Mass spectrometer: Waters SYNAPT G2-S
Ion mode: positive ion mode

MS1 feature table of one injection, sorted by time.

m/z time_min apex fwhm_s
361.3659 1.04 1.9e3 35
663.4512 1.18 2.9e5 14
337.2733 1.18 2.1e5 14
339.2888 1.18 2.0e5 14
795.6259 1.18 1.0e5 14
327.0776 1.18 4.9e4 17
197.0807 1.18 4.1e4 14
812.6521 1.18 3.5e4 17
647.5001 1.18 3.2e4 17
721.5036 1.18 2.5e4 21
597.4853 1.18 2.0e4 22
842.7200 1.18 1.9e4 17
833.5818 1.18 1.4e4 14
621.4845 1.18 1.1e4 17
152.0621 1.18 8.3e3 17
840.7036 1.18 8.0e3 14
792.7051 1.18 4.8e3 22
575.5012 1.24 4.0e5 26
846.7519 1.24 3.3e5 22
601.5166 1.24 3.1e5 26
599.5010 1.24 1.4e5 22
430.2424 1.24 1.2e5 12
844.7361 1.24 8.9e4 17
573.4854 1.24 6.7e4 22
269.2260 1.24 6.2e4 17
549.4854 1.24 3.2e4 26
820.7350 1.24 3.0e4 22
818.7193 1.24 1.8e4 17
650.5196 1.24 1.6e4 26
547.4693 1.24 1.3e4 22
128.0620 1.24 8.6e3 22
834.7519 1.24 7.3e3 26
816.7043 1.24 6.7e3 22
293.2257 1.24 6.5e3 22
109.1013 1.24 4.9e3 22
832.7368 1.24 4.5e3 26
159.1168 1.24 4.3e3 29
118.0653 1.24 4.2e3 26
175.1478 1.24 4.2e3 26
121.1013 1.24 4.2e3 29
135.1168 1.24 3.9e3 26
133.1012 1.24 3.8e3 29
155.0854 1.24 3.6e3 22
203.1791 1.24 3.2e3 26
147.1167 1.24 3.2e3 22
123.1171 1.24 3.1e3 17
794.7194 1.24 2.8e3 22
385.2728 1.33 8.0e5 14
848.7671 1.33 5.0e5 26
577.5164 1.33 3.6e5 30
603.5317 1.33 2.1e5 30
295.1007 1.33 7.1e4 14
119.0855 1.33 6.4e4 17
387.2860 1.33 6.3e4 14
373.2346 1.33 3.6e4 14
822.7502 1.33 2.4e4 26
133.0861 1.33 1.9e4 14
361.2728 1.33 1.6e4 17
195.1221 1.33 1.6e4 22
288.2893 1.33 1.4e4 14
614.4811 1.33 1.1e4 17
177.1121 1.33 1.0e4 22
283.1746 1.33 9.9e3 22
329.2081 1.33 9.7e3 26
105.0698 1.33 6.7e3 17
836.7658 1.33 5.4e3 21
533.3460 1.33 4.3e3 22
107.0856 1.33 3.9e3 17
133.0645 1.33 3.8e3 22
617.4639 1.39 6.8e4 21
551.4998 1.39 2.1e4 26
761.7349 1.39 1.3e4 21
824.7637 1.39 9.9e3 21
369.3504 1.39 9.8e3 25
611.1826 1.39 9.4e3 33
644.4925 1.39 7.4e3 22
591.5321 1.39 3.3e3 25
688.1974 1.39 2.8e3 66
759.7201 1.39 2.3e3 47
357.0128 1.39 1.9e3 29
297.0453 1.39 1.7e3 26
631.5624 1.47 1.0e4 25
612.1804 1.47 8.1e3 33
536.1630 1.47 5.5e3 35
633.5760 1.47 3.7e3 17
806.5669 1.59 7.6e6 16
834.5970 1.59 2.7e6 13
833.5855 1.59 1.0e6 13
844.5226 1.59 2.7e5 16
820.5229 1.59 7.6e4 13
796.5820 1.59 5.5e4 16
821.5851 1.59 3.7e4 16
818.5665 1.59 2.8e4 16
830.5100 1.59 4.4e3 25
782.5664 1.68 3.0e6 21
786.5975 1.68 1.4e6 14
784.5796 1.68 1.4e6 14
780.5509 1.68 5.7e5 14
792.5510 1.68 1.9e5 21
790.5354 1.68 1.4e5 18
